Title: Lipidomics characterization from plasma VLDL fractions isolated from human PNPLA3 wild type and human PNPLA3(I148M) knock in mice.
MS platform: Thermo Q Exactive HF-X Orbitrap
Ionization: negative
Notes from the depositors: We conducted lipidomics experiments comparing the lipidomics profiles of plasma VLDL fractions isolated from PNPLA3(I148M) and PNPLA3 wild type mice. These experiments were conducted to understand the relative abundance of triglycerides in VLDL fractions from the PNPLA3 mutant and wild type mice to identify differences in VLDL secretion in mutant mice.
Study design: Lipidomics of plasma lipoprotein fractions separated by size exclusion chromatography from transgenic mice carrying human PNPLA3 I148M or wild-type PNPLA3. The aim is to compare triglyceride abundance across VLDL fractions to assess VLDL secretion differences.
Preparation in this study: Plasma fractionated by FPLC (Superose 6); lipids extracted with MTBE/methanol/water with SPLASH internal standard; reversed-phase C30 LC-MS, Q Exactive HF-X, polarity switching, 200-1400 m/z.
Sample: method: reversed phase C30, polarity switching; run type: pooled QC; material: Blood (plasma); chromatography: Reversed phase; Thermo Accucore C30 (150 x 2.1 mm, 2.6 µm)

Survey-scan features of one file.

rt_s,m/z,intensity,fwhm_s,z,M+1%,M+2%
7,249.0045,2.7e5,8,-,-,-
9,248.9444,2.0e5,11,-,-,-
9,225.8972,1.1e5,10,-,-,-
10,1666.9585,8.9e4,10,-,-,-
11,224.9069,1.0e5,17,-,-,-
16,401.0883,1.3e5,6,-,-,-
24,249.0016,1.7e5,5,-,-,-
27,222.8977,1.3e5,41,-,-,-
27,248.9370,1.0e5,4,-,-,-
28,248.9494,1.5e5,15,-,-,-
29,249.0064,1.7e5,11,-,-,-
37,378.9329,2.4e5,33,-,-,-
38,248.9409,1.8e5,4,-,-,-
39,249.2199,1.1e5,13,-,-,-
41,380.9312,1.3e5,20,-,-,-
41,426.8864,1.1e5,32,-,-,-
42,618.8675,8.8e4,31,-,-,-
43,339.9044,3.0e5,27,-,-,-
43,357.9047,1.5e5,36,-,-,-
43,390.8219,9.7e4,32,-,-,-
45,225.9083,2.1e5,49,-,-,-
46,212.8817,3.4e5,41,-,-,-
46,369.8785,2.8e5,40,-,-,-
46,424.8887,2.4e5,38,-,-,-
46,604.8519,1.0e5,48,-,-,-
46,383.0780,9.0e4,7,-,-,-
48,357.0623,1.8e5,9,-,-,-
48,229.0079,9.6e4,37,-,-,-
49,392.8199,1.2e5,30,-,-,-
49,608.8464,8.5e4,31,-,-,-
50,227.7934,8.4e4,32,-,-,-
52,248.9381,1.7e5,4,-,-,-
53,224.8033,1.4e5,43,-,-,-
54,481.9238,1.0e5,25,-,-,-
55,371.8766,1.4e5,39,-,-,-
57,225.7956,3.2e5,37,-,-,-
57,409.1087,9.0e4,7,-,-,-
58,224.9008,1.8e5,6,-,-,-
59,231.9174,3.0e5,4,-,-,-
59,248.9443,2.2e5,33,-,-,-
59,268.8010,1.3e5,4,-,-,-
59,249.2135,1.2e5,32,-,-,-
59,210.8338,9.9e4,4,-,-,-
60,238.9318,3.6e5,5,-,-,-
60,222.8522,2.9e5,4,-,-,-
60,223.8390,2.8e5,4,-,-,-
60,210.8487,2.4e5,5,-,-,-
60,225.8971,1.9e5,5,-,-,-
60,269.8445,1.8e5,4,-,-,-
60,218.9652,1.6e5,5,-,-,-
60,213.8730,1.5e5,6,-,-,-
60,226.9946,1.4e5,7,-,-,-
60,228.9028,1.2e5,5,-,-,-
61,229.9203,3.6e5,5,-,-,-
61,219.8626,2.8e5,5,-,-,-
61,316.9489,2.7e5,7,-,-,-
61,316.9607,2.5e5,7,-,-,-
61,216.9852,2.3e5,5,-,-,-
61,298.9434,2.0e5,8,-,-,-
61,306.9195,1.6e5,5,-,-,-
61,349.8827,1.5e5,5,-,-,-
61,296.8905,1.2e5,6,-,-,-
61,208.0646,1.0e5,6,-,-,-
61,550.8800,8.6e4,18,-,-,-
62,222.8783,1.8e5,6,-,-,-
62,496.8688,1.6e5,9,-,-,-
62,216.8795,1.4e5,5,-,-,-
62,458.9133,1.3e5,12,-,-,-
62,219.8785,1.2e5,4,-,-,-
62,274.9140,8.6e4,13,-,-,-
63,1865.9360,1.2e5,19,-,-,-
63,226.9657,8.9e4,23,-,-,-
64,249.0051,2.6e5,37,-,-,-
64,337.0120,1.8e5,6,-,-,-
64,241.1445,1.7e5,14,-,-,-
64,492.8743,1.6e5,13,-,-,-
64,462.9075,1.3e5,6,-,-,-
64,223.0185,8.8e4,6,-,-,-
64,246.9059,2.7e5,10,-,-,-
64,494.8720,2.1e5,10,-,-,-
64,460.9107,1.4e5,10,-,-,-
64,259.9362,1.1e5,12,-,-,-
64,542.8497,1.0e5,13,-,-,-
64,384.9359,9.1e4,15,-,-,-
65,244.9082,2.8e5,10,-,-,-
65,510.8837,1.7e5,12,-,-,-
65,284.1142,1.1e5,7,-,-,-
66,544.8457,9.6e4,12,-,-,-
67,279.0866,3.1e5,21,-,-,-
67,227.0714,3.0e5,9,-,-,-
67,357.0623,2.3e5,5,-,-,-
67,359.9188,1.7e5,7,-,-,-
67,248.9495,1.6e5,45,-,-,-
67,401.0880,1.5e5,9,-,-,-
67,228.1603,1.3e5,8,-,-,-
67,251.0961,1.2e5,6,-,-,-
67,209.0454,1.2e5,11,-,-,-
67,383.0780,1.1e5,5,-,-,-
67,221.9995,1.0e5,41,-,-,-
67,223.8860,8.8e4,5,-,-,-
